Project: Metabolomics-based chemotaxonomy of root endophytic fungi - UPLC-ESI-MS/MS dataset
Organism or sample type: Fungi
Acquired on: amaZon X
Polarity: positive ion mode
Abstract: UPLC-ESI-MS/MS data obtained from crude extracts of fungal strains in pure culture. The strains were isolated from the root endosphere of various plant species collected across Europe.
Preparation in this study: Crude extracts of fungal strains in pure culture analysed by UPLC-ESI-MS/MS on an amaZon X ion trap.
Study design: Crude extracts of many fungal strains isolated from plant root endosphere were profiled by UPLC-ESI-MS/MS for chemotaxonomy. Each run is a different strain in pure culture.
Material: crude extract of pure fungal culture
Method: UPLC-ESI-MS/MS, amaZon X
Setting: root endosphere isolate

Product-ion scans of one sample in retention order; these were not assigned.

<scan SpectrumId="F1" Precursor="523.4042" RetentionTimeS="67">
<x>279.065 311.082 312.063 379.078 491.104 505.155</x>
<relInt>0.24 1.00 0.15 0.08 0.07 0.04</relInt>
</scan>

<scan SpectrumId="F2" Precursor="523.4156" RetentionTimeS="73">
<x>279.040 280.147 311.065 312.096 313.075 379.136 491.174 505.154</x>
<relInt>0.22 0.04 1.00 0.17 0.04 0.05 0.06 0.03</relInt>
</scan>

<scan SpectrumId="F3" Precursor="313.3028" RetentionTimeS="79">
<x>109.099 111.147 138.928 151.072 155.990 169.085 201.153 219.067 220.091 236.991 239.281 240.022 279.050 281.092 293.185 293.991 294.319 295.164</x>
<relInt>0.65 1.00 0.48 0.74 0.34 0.48 0.44 0.38 0.45 0.47 0.44 0.38 0.60 0.54 0.56 0.39 0.45 0.42</relInt>
</scan>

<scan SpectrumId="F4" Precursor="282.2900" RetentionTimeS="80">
<x>111.084 121.153 128.116 135.120 137.134 149.087 163.093 165.061 177.208 194.962 200.081 223.077 247.229 248.224 251.022 263.118 265.231 266.143</x>
<relInt>0.09 0.11 0.08 0.08 0.13 0.19 0.12 0.17 0.11 0.08 0.09 0.09 1.00 0.20 0.07 0.13 0.67 0.09</relInt>
</scan>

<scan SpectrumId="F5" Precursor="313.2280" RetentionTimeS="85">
<x>123.140 125.120 151.081 172.099 230.113 231.926 239.020 252.053 256.076 267.316 270.084 279.038 293.143 294.035 294.305 295.102 297.353 298.053</x>
<relInt>0.30 0.59 0.35 0.61 0.60 0.38 0.37 0.33 0.28 0.44 0.37 0.40 0.61 0.27 0.32 1.00 0.32 0.30</relInt>
</scan>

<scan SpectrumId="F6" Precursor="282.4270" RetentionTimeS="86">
<x>108.975 135.069 137.009 145.183 149.065 151.167 163.181 165.178 191.155 206.022 212.179 237.178 246.128 247.198 248.189 263.172 265.191 266.153</x>
<relInt>0.12 0.12 0.19 0.09 0.16 0.13 0.12 0.08 0.10 0.08 0.08 0.08 0.09 1.00 0.19 0.10 0.67 0.18</relInt>
</scan>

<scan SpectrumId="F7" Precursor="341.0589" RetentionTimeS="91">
<x>115.047 131.020 192.136 195.139 225.053 244.991 252.084 265.086 285.204 289.334 309.084 310.116 312.224 321.151 322.093 322.249 323.059 324.036</x>
<relInt>0.28 0.36 0.31 0.32 0.32 0.29 0.36 0.34 0.19 0.19 0.22 0.22 0.26 1.00 0.73 0.25 0.42 0.21</relInt>
</scan>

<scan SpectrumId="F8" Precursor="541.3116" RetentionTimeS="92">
<x>206.928 279.014 311.087 312.073 331.021 369.867 401.491 408.065 436.053 451.851 457.553 488.274 490.242 497.928 498.991 523.029 523.924 524.167</x>
<relInt>0.12 0.27 1.00 0.33 0.15 0.18 0.13 0.19 0.18 0.12 0.22 0.12 0.17 0.13 0.12 0.63 0.22 0.33</relInt>
</scan>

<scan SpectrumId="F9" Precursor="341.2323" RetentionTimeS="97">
<x>109.075 195.068 197.017 241.055 243.147 253.834 265.122 282.236 285.334 304.288 306.007 307.935 309.090 322.067 322.893 323.088 324.023 325.214</x>
<relInt>0.61 0.98 0.66 0.57 0.48 0.54 0.44 0.53 0.45 0.42 0.38 0.44 0.55 1.00 0.43 0.52 0.62 0.74</relInt>
</scan>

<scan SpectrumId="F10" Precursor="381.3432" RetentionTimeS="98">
<x>149.178 158.053 208.049 237.031 277.210 289.916 298.053 299.178 308.111 310.025 333.986 344.016 359.053 363.112 363.999 364.246 365.022 366.931</x>
<relInt>0.11 0.12 0.20 0.32 0.09 0.18 0.09 0.10 0.15 0.09 0.10 0.27 0.09 1.00 0.20 0.16 0.14 0.09</relInt>
</scan>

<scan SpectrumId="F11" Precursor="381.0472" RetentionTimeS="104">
<x>135.035 137.138 177.178 184.904 189.022 194.022 216.178 229.084 237.039 253.179 267.991 305.084 318.866 336.211 361.094 363.106 364.128 369.430</x>
<relInt>0.29 0.13 0.15 0.13 0.16 0.25 0.12 0.18 0.55 0.11 0.12 0.18 0.14 0.14 0.16 1.00 0.31 0.21</relInt>
</scan>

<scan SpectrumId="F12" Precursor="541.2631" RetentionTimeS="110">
<x>279.092 279.276 311.108 312.035 411.370 414.104 438.994 442.084 495.349 496.141 497.233 503.862 504.498 519.490 522.090 523.202 524.155 539.678</x>
<relInt>0.17 0.14 1.00 0.28 0.13 0.24 0.13 0.24 0.14 0.21 0.13 0.14 0.13 0.12 0.19 0.32 0.19 0.12</relInt>
</scan>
